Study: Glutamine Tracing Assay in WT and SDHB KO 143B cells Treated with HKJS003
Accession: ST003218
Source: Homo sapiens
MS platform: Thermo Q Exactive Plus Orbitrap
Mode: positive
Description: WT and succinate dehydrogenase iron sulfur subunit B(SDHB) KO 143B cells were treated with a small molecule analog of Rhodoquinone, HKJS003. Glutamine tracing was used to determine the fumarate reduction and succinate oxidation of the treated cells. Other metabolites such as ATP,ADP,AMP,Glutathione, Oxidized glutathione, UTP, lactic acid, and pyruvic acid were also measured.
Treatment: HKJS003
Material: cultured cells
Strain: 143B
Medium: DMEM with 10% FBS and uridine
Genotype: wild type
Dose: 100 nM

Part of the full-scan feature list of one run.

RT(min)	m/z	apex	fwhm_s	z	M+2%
6.83	73.076	1.6e5	11	-	-
6.83	126.103	1.4e5	19	-	-
6.83	213.112	1.3e5	11	-	-
6.83	152.082	9.1e4	16	-	-
6.83	445.165	8.4e4	23	-	-
6.83	109.065	8.2e4	19	-	-
6.83	171.153	7.7e4	11	-	-
6.83	332.175	7.4e4	13	-	-
6.83	163.133	6.7e4	32	-	-
6.83	500.188	6.0e4	13	-	-
6.83	146.162	5.3e4	33	-	-
6.83	522.170	5.3e4	13	-	-
6.85	121.065	3.8e5	16	-	-
6.85	183.079	2.7e5	20	-	-
6.85	191.130	1.8e5	11	-	-
6.85	137.060	1.6e5	14	-	-
6.85	245.150	8.0e4	17	-	-
6.85	171.090	7.6e4	20	-	-
6.85	227.079	7.4e4	11	-	-
6.85	760.221	6.9e4	9	-	-
6.85	106.066	6.9e4	23	-	-
6.85	632.157	6.7e4	19	-	-
6.85	97.040	5.6e4	22	-	-
6.85	89.060	5.5e4	37	-	-
6.85	368.425	4.2e4	27	-	-
6.88	122.080	2.2e5	11	-	-
6.88	146.981	1.8e5	89	-	-
6.88	122.090	1.5e5	7	-	-
6.88	170.096	1.4e5	13	-	-
6.88	160.097	1.3e5	16	-	-
6.88	220.037	1.0e5	14	-	-
6.88	371.240	8.0e4	10	-	-
6.88	273.090	7.0e4	7	-	-
6.90	163.054	2.4e5	37	-	-
6.90	164.071	1.5e5	16	-	-
6.90	109.076	1.3e5	42	-	-
6.90	182.097	8.6e4	13	-	-
6.90	252.096	7.5e4	12	-	-
6.90	115.051	7.1e4	14	-	-
6.90	405.200	6.8e4	20	-	-
6.90	172.170	5.9e4	58	-	-
6.90	263.133	4.8e4	13	-	-
6.90	171.101	4.7e4	16	-	-
6.90	322.188	4.7e4	9	-	-
6.90	223.169	4.1e4	19	-	-
6.92	182.088	2.5e5	13	-	-
6.92	106.053	1.1e5	56	-	-
6.92	566.199	8.4e4	7	-	-
6.92	150.059	7.9e4	19	-	-
6.92	89.072	7.8e4	128	-	-
6.92	139.087	7.6e4	39	-	-
6.92	260.059	7.1e4	16	-	-
6.92	91.095	5.5e4	20	-	-
6.92	182.117	5.4e4	10	-	-
6.92	174.113	4.5e4	29	-	-
6.92	115.070	4.0e4	32	-	-
6.92	261.145	4.0e4	12	-	-
6.95	429.101	2.0e5	19	1	-
6.95	242.019	1.8e5	23	-	-
6.95	416.374	1.1e5	37	-	-
6.95	103.055	9.8e4	22	-	-
6.95	426.151	8.4e4	10	-	-
6.95	407.106	7.9e4	16	-	-
6.95	307.065	6.7e4	16	-	-
6.95	174.149	5.6e4	49	-	-
6.95	531.408	4.4e4	30	-	-
6.95	230.175	4.3e4	10	-	-
6.95	166.123	3.4e4	14	-	-
6.97	286.104	1.5e5	22	-	-
6.97	143.082	1.3e5	26	-	-
6.97	118.090	7.3e4	12	-	-
6.97	224.059	6.7e4	20	-	-
6.97	128.082	6.0e4	33	-	-
6.97	306.159	5.9e4	12	-	-
6.97	230.114	5.5e4	14	-	-
6.97	247.106	5.1e4	12	-	-
6.97	420.332	3.6e4	16	-	-
7.00	129.139	2.6e5	111	-	-
7.00	192.138	5.6e4	52	-	-
7.00	186.124	5.3e4	52	-	-
7.00	154.990	4.7e4	25	-	-
7.00	153.041	4.4e4	10	-	-
7.00	105.070	4.3e4	22	-	-
7.00	289.207	4.0e4	9	-	-
7.00	82.014	3.9e4	35	-	-
7.02	164.067	4.9e5	98	1	22
7.02	146.081	2.7e5	20	-	-
7.02	248.027	2.1e5	12	-	-
7.02	110.060	2.0e5	23	-	-
7.02	343.234	9.0e4	14	-	-
7.02	285.070	8.9e4	10	-	-
7.02	225.125	8.3e4	20	-	-
7.02	172.035	8.0e4	10	-	-
7.02	284.036	6.0e4	9	-	-
7.02	198.017	5.4e4	25	-	-
7.02	264.001	5.0e4	7	-	-
7.02	206.191	4.0e4	20	-	-
7.02	155.107	3.2e4	7	-	-
7.05	229.155	3.5e5	14	1	-
7.05	759.223	6.0e4	58	-	-
